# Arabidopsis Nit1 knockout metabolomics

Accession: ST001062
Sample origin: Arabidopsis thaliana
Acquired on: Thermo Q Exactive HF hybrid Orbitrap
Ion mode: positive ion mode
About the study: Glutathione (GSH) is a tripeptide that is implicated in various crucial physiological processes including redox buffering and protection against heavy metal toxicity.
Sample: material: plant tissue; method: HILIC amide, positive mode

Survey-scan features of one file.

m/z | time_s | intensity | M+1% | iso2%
118.0976 | 368 | 1.4e6 | - | -
511.1585 | 368 | 1.3e6 | 20 | -
532.2510 | 368 | 1.0e6 | 26 | -
88.0758 | 369 | 5.7e6 | - | -
502.1716 | 369 | 4.1e6 | 26 | 6
561.2199 | 369 | 2.8e6 | 34 | 6
566.2453 | 369 | 2.0e6 | 26 | -
587.1745 | 369 | 1.2e6 | 25 | -
153.0409 | 369 | 1.0e6 | - | -
462.1402 | 369 | 1.9e6 | 23 | 7
118.0864 | 369 | 1.7e6 | - | -
471.1439 | 370 | 1.6e6 | - | -
417.1332 | 370 | 1.2e6 | 27 | -
497.0901 | 370 | 1.0e6 | 20 | -
158.0814 | 370 | 4.6e6 | - | -
120.1021 | 370 | 3.4e6 | 6 | -
118.0653 | 370 | 1.8e6 | - | -
533.2138 | 370 | 1.6e6 | 33 | -
102.1279 | 370 | 1.6e6 | - | -
200.0920 | 370 | 1.5e6 | 7 | -
270.1550 | 371 | 1.4e6 | - | -
157.0973 | 371 | 1.1e6 | - | -
315.1588 | 371 | 1.6e6 | - | -
608.1592 | 371 | 1.4e6 | - | -
191.1214 | 371 | 1.3e6 | - | -
92.0370 | 371 | 1.1e6 | - | -
245.1320 | 371 | 1.6e6 | - | -
218.0457 | 371 | 1.1e6 | - | -
374.1450 | 372 | 9.0e6 | 14 | -
422.1626 | 372 | 3.5e6 | - | -
256.1392 | 372 | 1.2e6 | - | -
196.0457 | 372 | 5.7e6 | - | -
192.7548 | 373 | 3.8e6 | - | -
86.0604 | 373 | 1.6e6 | - | -
87.0683 | 374 | 5.3e6 | - | -
152.0377 | 374 | 5.0e6 | - | -
114.0915 | 374 | 5.0e6 | - | -
395.1117 | 374 | 4.1e6 | - | -
98.2771 | 374 | 2.2e6 | - | -
98.0308 | 374 | 2.2e6 | - | -
98.2790 | 374 | 1.9e6 | - | -
192.7518 | 374 | 4.9e6 | - | -
178.1264 | 374 | 4.3e6 | - | -
381.8367 | 374 | 3.0e6 | - | -
98.0288 | 374 | 2.8e6 | - | -
67.2054 | 374 | 2.6e6 | - | -
65.1292 | 375 | 3.0e6 | - | -
196.8186 | 375 | 2.4e6 | - | -
781.2335 | 375 | 1.9e6 | - | -
146.5418 | 375 | 1.0e6 | - | -
400.7474 | 375 | 3.2e6 | - | -
196.1121 | 376 | 7.0e6 | - | -
304.2096 | 376 | 1.7e6 | - | -
199.4607 | 376 | 5.0e6 | - | -
215.0866 | 376 | 3.8e6 | - | -
65.1303 | 376 | 1.7e6 | - | -
391.0737 | 376 | 3.1e6 | - | -
388.9958 | 376 | 2.9e6 | - | -
196.0473 | 377 | 7.1e6 | - | -
196.8229 | 377 | 3.9e6 | - | -
310.1651 | 377 | 2.0e6 | - | -
200.0636 | 377 | 1.8e6 | - | -
196.0148 | 377 | 7.2e6 | - | -
195.3131 | 377 | 3.9e6 | - | -
390.9825 | 377 | 2.8e6 | - | -
283.1324 | 377 | 2.3e6 | - | -
642.4034 | 377 | 1.4e6 | - | -
196.0914 | 378 | 2.7e6 | - | -
88.0758 | 379 | 7.5e6 | - | -
118.0653 | 380 | 2.1e6 | - | -
517.2031 | 380 | 1.1e6 | - | -
256.1393 | 381 | 8.4e6 | 11 | -
100.0758 | 381 | 8.4e6 | - | -
487.1930 | 381 | 8.2e6 | 22 | -
150.0552 | 381 | 7.3e6 | - | -
215.1506 | 381 | 6.1e6 | - | -
168.0657 | 381 | 4.2e6 | - | -
313.1320 | 381 | 3.9e6 | - | -
507.1649 | 381 | 2.5e6 | - | -
508.1888 | 381 | 1.3e6 | - | -
205.1008 | 381 | 6.3e6 | 11 | -
239.1127 | 381 | 5.8e6 | - | -
151.0789 | 381 | 5.5e6 | - | -
400.1575 | 381 | 2.7e6 | - | -
85.0285 | 381 | 1.4e6 | - | -
145.0498 | 381 | 1.3e6 | - | -
207.1382 | 382 | 4.4e6 | 15 | -
473.2025 | 382 | 3.6e6 | 19 | -
490.2292 | 382 | 1.8e6 | - | -
619.2768 | 382 | 6.8e6 | 36 | 11
231.1341 | 382 | 2.3e6 | - | -
814.3336 | 382 | 4.5e6 | 45 | 15
506.2238 | 382 | 1.5e6 | 32 | -
436.2184 | 383 | 1.1e6 | - | -
288.1081 | 384 | 4.9e6 | 12 | -
309.1574 | 384 | 2.6e6 | 29 | -
483.1647 | 384 | 2.3e6 | 23 | -
403.1174 | 384 | 2.1e6 | - | -
88.0758 | 384 | 8.9e6 | - | -
608.1595 | 384 | 4.0e6 | 24 | 17
195.1235 | 384 | 1.2e6 | - | -
429.0767 | 385 | 7.9e6 | 14 | -
76.0758 | 385 | 3.3e6 | - | -
118.0864 | 385 | 2.5e6 | - | -
150.1127 | 385 | 1.9e6 | - | -
61.0399 | 385 | 1.3e6 | - | -
395.1326 | 385 | 1.2e6 | - | -
207.0693 | 385 | 1.0e6 | - | -
358.1500 | 385 | 6.5e6 | 16 | -
492.2085 | 385 | 3.8e6 | 25 | -
502.1711 | 385 | 2.8e6 | 33 | -
218.0460 | 385 | 2.6e6 | - | -
290.1537 | 385 | 1.7e6 | - | -
385.1068 | 385 | 1.5e6 | - | -
235.0235 | 385 | 1.2e6 | - | -
492.2444 | 385 | 3.8e6 | 24 | -
209.1537 | 385 | 1.3e6 | 16 | -
431.0730 | 386 | 1.1e6 | - | -
353.1744 | 386 | 6.9e6 | 19 | 4
413.1028 | 386 | 5.2e6 | 16 | -
158.1177 | 386 | 5.1e6 | 6 | -
340.1608 | 386 | 4.3e6 | 15 | -
207.0657 | 386 | 3.2e6 | 13 | -
255.1125 | 386 | 2.6e6 | - | -
548.1919 | 386 | 1.6e6 | 25 | -
231.1707 | 386 | 1.5e6 | - | -
236.0175 | 386 | 1.5e6 | - | -
162.0763 | 386 | 1.4e6 | - | -
199.1886 | 386 | 1.0e6 | - | -
76.0758 | 387 | 4.6e6 | 2 | -
116.0708 | 387 | 2.9e6 | - | -
116.1072 | 387 | 1.6e6 | - | -
300.1657 | 387 | 1.4e6 | 8 | -
443.1601 | 388 | 4.3e6 | 18 | -
118.0864 | 388 | 2.9e6 | 7 | -
638.2169 | 388 | 1.2e6 | 33 | -
116.0708 | 388 | 4.9e6 | 5 | -
333.1562 | 388 | 3.8e6 | 16 | -
278.1239 | 388 | 2.6e6 | 9 | -
197.1731 | 388 | 2.0e6 | - | -
74.0965 | 388 | 1.5e6 | - | -
102.1279 | 388 | 1.5e6 | - | -
465.0969 | 388 | 1.1e6 | - | -
177.1058 | 389 | 7.8e6 | - | -
163.1330 | 389 | 2.0e6 | - | -
160.1334 | 390 | 1.7e6 | 13 | -
359.2183 | 390 | 1.2e6 | 16 | -
194.1544 | 390 | 1.0e6 | 20 | -
146.0636 | 390 | 6.5e6 | - | -
490.2289 | 390 | 5.1e6 | 25 | -
518.2603 | 390 | 2.0e6 | 26 | -
511.1586 | 390 | 1.4e6 | 23 | -
495.1844 | 390 | 1.1e6 | - | -
174.1127 | 391 | 4.2e6 | 6 | -
158.0814 | 391 | 1.7e6 | - | -
190.1076 | 391 | 1.4e6 | 12 | 12
483.1650 | 391 | 3.3e6 | 22 | -
181.0531 | 391 | 2.1e6 | 7 | -
146.1654 | 391 | 2.0e6 | 8 | -
203.2234 | 391 | 1.7e6 | 10 | -
160.0970 | 391 | 1.6e6 | - | -
285.1232 | 392 | 1.7e6 | - | -
391.0913 | 392 | 1.7e6 | 20 | -
130.0977 | 392 | 1.6e6 | - | -
358.2076 | 392 | 1.4e6 | - | -
548.1918 | 392 | 1.4e6 | - | -
88.0758 | 392 | 7.1e6 | - | -
216.0857 | 392 | 4.8e6 | 11 | -
158.0272 | 392 | 4.2e6 | 7 | -
285.1484 | 392 | 3.9e6 | 8 | -
249.0873 | 392 | 1.8e6 | 14 | -
397.1727 | 392 | 1.4e6 | 20 | -
330.1762 | 393 | 8.7e6 | 12 | 3
151.0967 | 393 | 2.8e6 | - | -
438.1976 | 393 | 2.8e6 | 22 | 8
442.2189 | 393 | 2.1e6 | - | -
313.1500 | 393 | 2.1e6 | 10 | -
129.0660 | 393 | 1.6e6 | - | -
88.2817 | 393 | 1.4e6 | - | -
464.1685 | 393 | 3.2e6 | 24 | -
441.1795 | 393 | 1.7e6 | - | -
193.1260 | 393 | 1.1e6 | - | -
73.0649 | 393 | 1.2e6 | - | -
700.2818 | 393 | 1.1e6 | 38 | -
494.1189 | 394 | 7.1e6 | 23 | 12
96.0809 | 394 | 3.9e6 | 7 | -
185.1234 | 394 | 2.5e6 | - | -
103.5383 | 394 | 1.7e6 | - | -
103.5405 | 394 | 1.1e6 | - | -
159.1130 | 394 | 1.0e6 | - | -
184.1157 | 394 | 4.5e6 | 10 | -
381.1404 | 394 | 4.3e6 | 21 | 8
234.0984 | 394 | 4.0e6 | 9 | 9
138.1279 | 394 | 2.7e6 | 13 | -
180.0691 | 394 | 2.2e6 | - | -
63.0258 | 394 | 1.0e6 | - | -
100.0758 | 395 | 6.1e6 | - | -
443.2981 | 396 | 7.6e6 | 23 | -
358.1501 | 396 | 4.3e6 | 20 | 2
179.1068 | 396 | 2.9e6 | 12 | -
